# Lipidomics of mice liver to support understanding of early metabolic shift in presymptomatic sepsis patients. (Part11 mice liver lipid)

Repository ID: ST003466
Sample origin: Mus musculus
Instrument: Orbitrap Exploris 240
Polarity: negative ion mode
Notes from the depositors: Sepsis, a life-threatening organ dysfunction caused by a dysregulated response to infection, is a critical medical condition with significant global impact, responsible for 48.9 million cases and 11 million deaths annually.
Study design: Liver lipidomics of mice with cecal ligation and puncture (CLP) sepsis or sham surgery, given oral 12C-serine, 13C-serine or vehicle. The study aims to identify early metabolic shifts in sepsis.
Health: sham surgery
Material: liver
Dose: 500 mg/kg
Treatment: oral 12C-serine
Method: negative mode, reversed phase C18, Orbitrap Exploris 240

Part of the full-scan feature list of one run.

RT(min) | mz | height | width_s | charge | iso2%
8.00 | 899.570 | 7.4e4 | 19 | - | -
8.00 | 1035.157 | 7.2e4 | 8 | - | -
8.01 | 979.230 | 3.3e5 | 9 | 1 | 39
8.01 | 1102.132 | 2.0e5 | 9 | - | -
8.01 | 996.200 | 1.7e5 | 9 | 1 | 44
8.01 | 1077.111 | 1.7e5 | 7 | 1 | 89
8.01 | 953.438 | 1.1e5 | 20 | - | -
8.01 | 1177.159 | 9.5e4 | 7 | - | -
8.01 | 906.451 | 9.4e4 | 14 | - | -
8.01 | 1049.114 | 8.9e4 | 3 | - | -
8.01 | 985.213 | 8.7e4 | 8 | 1 | 82
8.01 | 1075.112 | 8.3e4 | 7 | - | -
8.01 | 1036.408 | 7.5e4 | 9 | - | -
8.02 | 224.027 | 2.8e5 | 10 | - | -
8.02 | 507.121 | 1.8e5 | 8 | - | -
8.02 | 993.200 | 1.8e5 | 8 | - | -
8.02 | 1020.431 | 1.2e5 | 5 | - | -
8.02 | 976.233 | 1.1e5 | 8 | - | -
8.02 | 502.859 | 1.0e5 | 8 | - | -
8.02 | 891.467 | 8.4e4 | 17 | - | -
8.02 | 742.539 | 7.6e4 | 4 | - | -
8.02 | 1012.232 | 7.4e4 | 8 | 1 | -
8.02 | 996.132 | 7.1e4 | 7 | - | -
8.03 | 462.117 | 1.9e5 | 7 | - | -
8.03 | 1093.430 | 1.3e5 | 10 | - | -
8.03 | 920.563 | 1.3e5 | 18 | - | -
8.03 | 946.440 | 1.1e5 | 10 | - | -
8.03 | 951.456 | 9.6e4 | 14 | - | -
8.04 | 1035.090 | 4.4e5 | 8 | - | -
8.04 | 1090.105 | 3.2e5 | 8 | 1 | -
8.04 | 1024.438 | 2.9e5 | 11 | 1 | 25
8.04 | 1100.133 | 2.2e5 | 10 | 1 | -
8.04 | 776.522 | 1.8e5 | 12 | 1 | -
8.04 | 1023.437 | 1.3e5 | 11 | - | -
8.04 | 1160.413 | 1.3e5 | 9 | 1 | -
8.04 | 1076.111 | 1.2e5 | 8 | - | -
8.04 | 1064.125 | 1.0e5 | 6 | 1 | 57
8.04 | 1008.461 | 1.0e5 | 7 | - | -
8.04 | 580.071 | 9.2e4 | 8 | - | -
8.04 | 976.480 | 8.9e4 | 10 | - | -
8.04 | 1005.154 | 7.8e4 | 9 | - | -
8.05 | 241.057 | 3.9e5 | 10 | - | -
8.05 | 1030.455 | 3.4e5 | 11 | 1 | -
8.05 | 849.495 | 2.9e5 | 12 | 1 | -
8.05 | 225.025 | 2.8e5 | 8 | - | -
8.05 | 884.472 | 2.6e5 | 11 | - | -
8.05 | 968.484 | 2.0e5 | 14 | 1 | -
8.05 | 824.482 | 1.8e5 | 13 | 1 | -
8.05 | 463.114 | 1.7e5 | 6 | - | -
8.05 | 916.471 | 1.7e5 | 10 | 1 | -
8.05 | 909.448 | 1.6e5 | 9 | 1 | -
8.05 | 979.450 | 1.5e5 | 7 | - | -
8.05 | 994.485 | 1.4e5 | 8 | 1 | -
8.05 | 1103.133 | 1.3e5 | 10 | - | -
8.05 | 1098.444 | 1.3e5 | 13 | 1 | -
8.05 | 1062.473 | 9.1e4 | 11 | - | -
8.05 | 1021.431 | 8.8e4 | 8 | 1 | -
8.05 | 969.428 | 8.0e4 | 7 | - | -
8.05 | 984.457 | 7.0e4 | 12 | - | -
8.06 | 461.116 | 4.1e5 | 8 | - | -
8.06 | 822.481 | 4.0e5 | 13 | - | -
8.06 | 878.505 | 3.0e5 | 10 | - | -
8.06 | 827.518 | 1.3e5 | 8 | - | -
8.06 | 946.492 | 1.3e5 | 11 | 1 | -
8.06 | 1017.523 | 1.0e5 | 6 | - | -
8.06 | 880.503 | 9.1e4 | 6 | - | -
8.06 | 508.122 | 9.1e4 | 8 | - | -
8.07 | 579.070 | 1.5e5 | 8 | - | -
8.07 | 669.120 | 1.4e5 | 7 | - | -
8.07 | 389.095 | 1.2e5 | 9 | - | -
8.07 | 670.121 | 1.1e5 | 7 | - | -
8.07 | 671.119 | 9.2e4 | 7 | - | -
8.07 | 918.447 | 9.2e4 | 5 | - | -
8.07 | 1046.429 | 8.8e4 | 14 | - | -
8.07 | 741.160 | 8.2e4 | 9 | - | -
8.07 | 927.560 | 8.2e4 | 10 | 1 | -
8.07 | 940.547 | 7.6e4 | 11 | - | -
8.07 | 227.494 | 7.4e4 | 14 | - | -
8.09 | 1092.426 | 2.1e5 | 10 | - | -
8.09 | 952.437 | 1.7e5 | 12 | - | -
8.09 | 885.468 | 1.4e5 | 9 | - | -
8.09 | 899.182 | 1.0e5 | 7 | 3 | -
8.09 | 977.486 | 7.0e4 | 7 | - | -
8.10 | 926.498 | 4.1e5 | 8 | 1 | 22
8.10 | 848.485 | 3.6e5 | 13 | - | -
8.10 | 773.534 | 3.4e5 | 9 | 1 | 20
8.10 | 898.504 | 2.6e5 | 8 | 1 | -
8.10 | 879.508 | 1.7e5 | 10 | - | -
8.10 | 911.566 | 1.4e5 | 6 | - | -
8.10 | 955.551 | 1.4e5 | 10 | 1 | -
8.10 | 968.423 | 1.0e5 | 12 | - | -
8.10 | 954.438 | 9.6e4 | 10 | 1 | -
8.10 | 265.148 | 7.7e4 | 28 | - | -
8.11 | 343.994 | 1.5e5 | 48 | - | -
8.11 | 796.598 | 1.5e5 | 8 | - | -
8.11 | 421.226 | 1.5e5 | 28 | 1 | -
8.11 | 859.184 | 7.2e4 | 9 | - | -
8.12 | 896.186 | 2.6e5 | 10 | 1 | 69
8.12 | 764.452 | 1.6e5 | 6 | - | -
8.12 | 864.495 | 7.4e4 | 12 | - | -
